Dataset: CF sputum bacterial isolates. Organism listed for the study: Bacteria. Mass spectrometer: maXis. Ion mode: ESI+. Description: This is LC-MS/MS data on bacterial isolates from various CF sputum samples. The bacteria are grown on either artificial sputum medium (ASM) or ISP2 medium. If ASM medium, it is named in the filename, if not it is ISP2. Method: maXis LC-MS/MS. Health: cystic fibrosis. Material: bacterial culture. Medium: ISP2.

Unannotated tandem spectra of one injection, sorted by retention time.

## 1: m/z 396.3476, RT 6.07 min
strong (>30%): 396.3427 338.3384
medium (5-30%): 299.2128 298.2125 119.0687 172.0813 313.2063 188.9799 335.8402 296.2145 159.0002 169.8933 233.2227 336.2195 102.0858 140.9744 219.1724 227.0954 264.1240 157.0892 295.2975 280.0561 189.1331 237.0607 253.1025 380.3156 125.0540 150.1064 135.0748 284.1798 135.1072 172.9332 268.0806 296.1905 253.1911 370.0687

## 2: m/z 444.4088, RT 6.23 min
strong (>30%): 338.3380 382.3634 339.3446
medium (5-30%): 383.3677 426.3903 384.3796 427.3943 270.1876 247.1370 181.0431 437.2244 387.1402 340.3552 293.1750 377.1681 384.4360 110.0475 209.1773 270.2745 280.3128 254.2784 173.2161 284.2941 332.1536 168.0779 191.1662 260.1624 157.0769 174.9671 176.1191 212.0851 355.2235 197.0789 256.2602 284.2036 305.1326

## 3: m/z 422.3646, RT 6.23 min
strong (>30%): 422.3589
medium (5-30%): 362.2683 413.1775 196.0218 206.1125 304.1499 135.0449 153.0511 251.1189 327.7194 329.1255 254.1167 229.1391 245.0988 316.2845 362.9161 309.1459 337.1873 211.0808 289.1318 385.3299 405.1728 420.2769
weak (<5%): 330.7265 224.0596 159.1158 337.3846 322.3088 378.3166 99.0372 250.1393 140.9769 281.1395 310.1402 237.2141 313.1996

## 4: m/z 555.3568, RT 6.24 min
strong (>30%): 555.3498 211.1262 553.3328 409.2884 357.1845 385.2165
medium (5-30%): 408.2741 407.2740 239.1596 358.1895 229.1451 260.1533 212.1304 243.0639 261.1646 187.0480 298.2119 207.1765 325.2030 377.2647 228.1673 219.0636 383.2121 429.2197 187.9121 286.1792 308.1567 401.1062 134.0963 182.9676 256.2556 410.2888 425.2636 543.3432 473.1103 153.1209

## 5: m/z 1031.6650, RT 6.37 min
strong (>30%): 527.3171 528.3204
medium (5-30%): 529.3271 359.2744 189.1398
weak (<5%): 525.3022 531.3065 673.3615 153.1207 385.2860 171.1279

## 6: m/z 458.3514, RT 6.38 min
strong (>30%): 286.1975 342.2588 230.1353
medium (5-30%): 343.2641 214.7995 137.0893 158.1131 346.2745 258.2239 401.1651 347.1636 421.2432 289.1465 190.1795 195.1254 203.0188 261.1608 212.1136 45.9729 184.0723 208.1393 458.3532 372.1379 417.1371 196.9640 240.2015 312.2278 440.3115 227.1731 376.2289 422.2921 130.9899 420.0802 337.8116 185.0048 189.1274

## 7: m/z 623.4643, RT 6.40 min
strong (>30%): 312.2281 313.2297
medium (5-30%): 335.2179 153.1221 326.2451 311.2621 300.2252 317.2048 328.2258 417.0279 177.0522 399.2073 260.0851 283.1309 293.1763 521.3600 295.1971 305.0419 334.2051 535.3123 133.0797 301.2275 309.2050 172.0671 283.0171 550.3586 130.0513 268.1490 328.1946 367.2685 401.2691 421.1824 227.0984 232.1059 298.2164 310.2130

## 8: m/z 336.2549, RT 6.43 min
strong (>30%): 224.1239 336.2512
medium (5-30%): 225.1247 195.0833 198.0828 178.9236 223.8718 310.2135 271.1843 152.1012 293.1339 97.8881 66.0943 158.1659 159.0653 160.0758 245.0985 298.2124 165.0861 211.0922 140.9767 162.0504 219.0575 227.0943 220.1603 196.0756 226.1305 167.0526 170.9739 233.1103 136.1058 121.9189 196.8386 197.0815 223.9254 107.0397

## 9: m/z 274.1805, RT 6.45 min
strong (>30%): 274.1779 175.0567 272.1967 159.0615 172.0702
medium (5-30%): 147.0627 176.0631 272.1630 188.0668 186.0521 162.0492 146.0526 189.0721 158.9602 200.8903 105.0258 130.0605 186.0821 218.1499 104.0433 149.8824 174.0492 158.0509 161.0870 233.1470 209.0594 182.0752 160.0674 206.2611 230.1142 143.1158 219.1491 48.0066 200.0620

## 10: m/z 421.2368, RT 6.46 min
strong (>30%): 146.9750 321.1415 419.2773
medium (5-30%): 221.0493 421.2335 212.0851 265.0826 228.9253 109.0895 382.7332 249.1177 284.2941 405.1408 82.8906 255.1294 203.0407 130.9948 322.1482 324.2267 196.9840 250.1330 362.2380 120.0130 349.0984 377.1327 239.0778 247.0775 266.1624 297.1401 326.1760 350.1364 353.2032 153.0534 288.1516 381.1079 149.1306

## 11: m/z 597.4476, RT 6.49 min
strong (>30%): 300.2284 298.2130
medium (5-30%): 301.2325 299.2159 302.2293
weak (<5%): 321.2363

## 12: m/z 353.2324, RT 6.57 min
strong (>30%): 324.3199 198.0912 337.2000 176.0979 339.3094 160.9531 205.1167 84.9520 181.0323 119.0753 159.0634 253.0931 331.2077 211.0981 244.1682 238.0636 173.0773 349.9575 150.0504 161.0617 163.1033 171.1249 216.1784 339.2068 125.0073 139.0792 184.0699 229.1269 91.0446 121.0855
medium (5-30%): 223.0778 150.9975 105.0298 223.1016 265.1181 166.1462

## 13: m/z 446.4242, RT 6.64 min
strong (>30%): 384.3792 446.4175 340.3542
medium (5-30%): 385.3865 444.3319 318.1265 443.3295 342.3687 312.3088 195.9573 214.8637 418.2636 386.4078 117.0279 125.0472 109.0893 186.0889 323.7115 379.2219 211.0791 121.0589 134.0868 236.1179 321.1393 153.0211 257.0010 254.1352 322.3417 342.1662 403.3879 197.0746 213.0071 279.6964 281.9034 383.4568 384.2832

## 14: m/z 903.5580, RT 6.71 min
strong (>30%): 527.3177 399.2146 528.3180
medium (5-30%): 400.2152 401.2087 379.2296
weak (<5%): 529.3193 317.1939 313.1787 184.0777 523.6562 428.4896 593.3073 191.0256 531.3202 577.3271 424.4262 561.2776 437.3317 527.2409 324.2272 432.8828 341.2651 120.0127 133.0796 270.1562 425.4146 721.3563 299.1320 692.5330 532.2919 382.2577 549.3279 177.0070 297.2287 377.2348

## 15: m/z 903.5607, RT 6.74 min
strong (>30%): 527.3168 399.2142 528.3188
medium (5-30%): 400.2161 529.3207 402.2126 401.2215
weak (<5%): 162.9863 359.2696 531.2692 402.3180 159.0039 527.1226 530.3180 377.1638 381.7253 409.4326 341.2814 122.0551 313.1781 440.1742 449.2787 528.3932 528.6036 293.1168 357.1774 395.2697 527.9816 51.9604 431.1256 527.4780 189.1385 460.8695 287.6887 341.1478 528.2642

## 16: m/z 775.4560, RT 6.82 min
strong (>30%): 399.2139
medium (5-30%): 400.2177 313.1761 159.0015 184.0686
weak (<5%): 401.2162 263.1982

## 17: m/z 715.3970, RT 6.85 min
strong (>30%): 715.3869
medium (5-30%): 399.2186 245.0299 401.2231 315.1388 400.2158 713.4053 129.0458 572.3049 381.2547 649.4496 661.2504 149.0503 363.6932 376.3181 133.0774 225.2224 293.1114 357.1268 267.2603 365.6993 537.2076 137.1221 347.2196 560.2652 388.2390 678.4227 159.0004 354.1570 391.1509 89.0232 374.2292 407.2455 98.9718 263.2036 409.1634

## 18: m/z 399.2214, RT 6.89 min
strong (>30%): 159.0014 109.0164 112.0517 136.1078 167.1037 245.1095 273.1301 299.9722 227.0680 381.2894
medium (5-30%): 157.9923 205.1675 303.0743 256.1275 270.1036 91.0507 314.3334 338.3396 167.0755 243.0807 169.0719 181.0961 313.1805 101.0849 231.1246 145.9859 128.0305 129.0478 161.1244 190.0916 291.1474 150.0184 198.1748 213.0765 239.0402 314.1818

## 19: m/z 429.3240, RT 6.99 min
strong (>30%): 119.0794 239.0926 311.2925 331.2106 149.0598 257.2657 147.1084 156.9644 281.0587 345.1535 154.9493 219.1132 338.3236 347.1747 202.1127 244.7245 277.2493 213.1086 216.9744 263.1226 109.0913 157.0915 178.0833 180.1656 210.1534 218.2041 262.1005 264.1725 267.1266 290.1605 299.0286 364.2506 325.2776 371.1559 291.1747 211.0803

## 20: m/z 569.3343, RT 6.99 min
strong (>30%): 399.1977 391.1672 381.2527 196.0770 173.0685 382.2614 303.1160 389.2522 268.0835 318.1268 170.9944 400.1960 388.2440 369.2037 233.1282 245.0334 245.1044 286.1718 295.9847 297.1394 566.3653 236.1300 253.1053 300.3098 248.1288 271.2789 255.1383 293.1747 421.2349 422.2891 273.1829 315.1384 133.0841 211.0514 194.1649 287.2532

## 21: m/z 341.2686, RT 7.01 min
strong (>30%): 341.2636 172.0668
medium (5-30%): 159.0625 198.0919 230.1155 304.0834 125.0895 197.1931 155.0732 162.8668 175.0647 333.2453 188.1928 233.1344 294.3169 110.0953 248.9571 153.1171 181.0802 338.8803 185.0767 245.1544 146.0486 240.2231 244.2642 114.0807 184.0778 321.2106 135.0377 239.1266 287.1657 173.7897 226.1114 259.1168 338.2068 160.0656

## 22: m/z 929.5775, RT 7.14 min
strong (>30%): 553.3319 399.2150
medium (5-30%): 554.3356 555.3395 569.3256 400.2160 401.2093 553.2507 189.0709 189.1406
weak (<5%): 556.3469 554.2495 570.3256 385.2941 666.9771 395.8710 361.0251 591.4577 423.4677 111.0381 197.1568 264.2050 492.3245 332.2038 570.2740 380.2380 382.1373 198.1517 399.2989 546.2958 190.0781 245.1233 398.9607 554.1782 162.0680 367.2645

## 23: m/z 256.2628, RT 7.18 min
strong (>30%): 186.0500
medium (5-30%): 187.0546 146.0497 200.0649 175.0561 189.0728 162.0478 256.2639 128.0419 102.0837 130.0535 172.0682 186.1243 116.0979 185.0780 112.0434 174.0492 188.0685 157.0692 159.0682 137.8966 238.1832 115.0775 109.0894 132.0419 147.0675 197.0787 199.0527 149.9333 168.2015 176.0608 120.0128 187.2198 187.8437
weak (<5%): 179.8508

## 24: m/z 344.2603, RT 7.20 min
strong (>30%): 344.2570 159.0621 162.0485
medium (5-30%): 172.0694 326.2440 160.0671 342.2444 135.1165 228.1340 314.1401 144.0363 173.1793 183.1451 231.0462 173.0764 107.0767 270.1467 220.9728 199.0906 131.0721 121.0920 238.1126 214.1173 202.0762 230.1066 150.9633 306.6948 126.8739 163.0448 158.0561 264.9495 149.1208 186.0879 225.1209 299.1667 307.1898

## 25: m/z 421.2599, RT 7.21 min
strong (>30%): 250.1382 268.1523 137.0335 209.1123 251.1385
medium (5-30%): 291.0902 171.1118 227.0835 249.1143 215.0973 280.9191 291.1921 310.1582 105.0624 171.1300 323.1071 376.2834 269.2188 357.2377 135.0332 105.1052 194.0432 201.0085 309.1216 185.0077 193.0357 159.1056 186.0456 287.1862 153.0458 302.9883 421.2545 109.0624 149.0868 336.2122 365.2011

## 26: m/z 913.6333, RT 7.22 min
strong (>30%): 555.3488
medium (5-30%): 556.3502 553.3352 554.3389 557.3551 171.1327
weak (<5%): 382.2584 558.3694 287.7868 558.8092 387.3095 587.3046 324.7617 592.8238 357.1439 189.0703 537.3217 519.3033 554.2540 217.1742 366.2629 471.2469 514.3293 527.3195 552.0079 211.1299 637.3133 296.7766 377.2491 553.9963 595.1270 551.3490 179.1366 544.3638 553.2703 555.5698

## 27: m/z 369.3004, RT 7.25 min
strong (>30%): 153.1178 199.1623 190.9515 156.9795 131.0060 202.0818 281.1859 107.0808 167.0320 194.1125 213.1234 267.0229 136.1073 97.0552 165.1269 331.2111 108.1314 148.1069 311.2235 149.0309 207.0961 137.1104 299.8346 255.1196 307.1897 314.3305 339.2176 119.0752 328.3424 341.2691 121.0920 171.0103 268.9804 198.0995 298.0974 158.0533

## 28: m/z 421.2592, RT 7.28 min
strong (>30%): 153.0497 171.0589 252.1187 338.1882 212.9140 373.0979 253.0673 243.0187 264.1189 309.1293 397.1780 203.0471 227.1251 239.1234 321.1640 172.0682 245.1043 275.0968 419.2771 419.3505 263.1096 401.2247 107.0436 184.0641 219.1249 130.1510 251.1151 310.1112 237.1032 262.1359 340.1925 360.1914 221.0997 323.1031 224.1544 374.9795

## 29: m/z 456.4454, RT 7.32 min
strong (>30%): 283.2590 200.1952 201.1988 287.1107 218.2056 163.1074
medium (5-30%): 331.2115 281.1760 388.2427 107.0423 122.1055 149.0064 145.0978 209.1119 228.2359 164.1005 168.0439 209.0272 260.2388 337.1974 188.1026 218.1776 165.8177 208.1271 221.0995 343.2526 153.0481 190.0988 192.1243 148.1019 257.1540 257.2540 310.9669 180.1309 198.2253 227.1880

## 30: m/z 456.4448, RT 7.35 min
strong (>30%): 283.2583 200.1946 227.1982
medium (5-30%): 218.2071 94.0137 226.1532 237.9225 284.2614 47.0136 305.1256 228.2274 369.1013 255.8449 310.1472 311.2449 164.1060 331.2151 129.0844 181.1394 181.0413 266.1331 283.3053 74.8943 201.2034 273.1407 420.1790 182.1531 379.0715 301.1351 325.2711 333.1515 389.2766 454.0318 197.0398 227.1436 256.2616
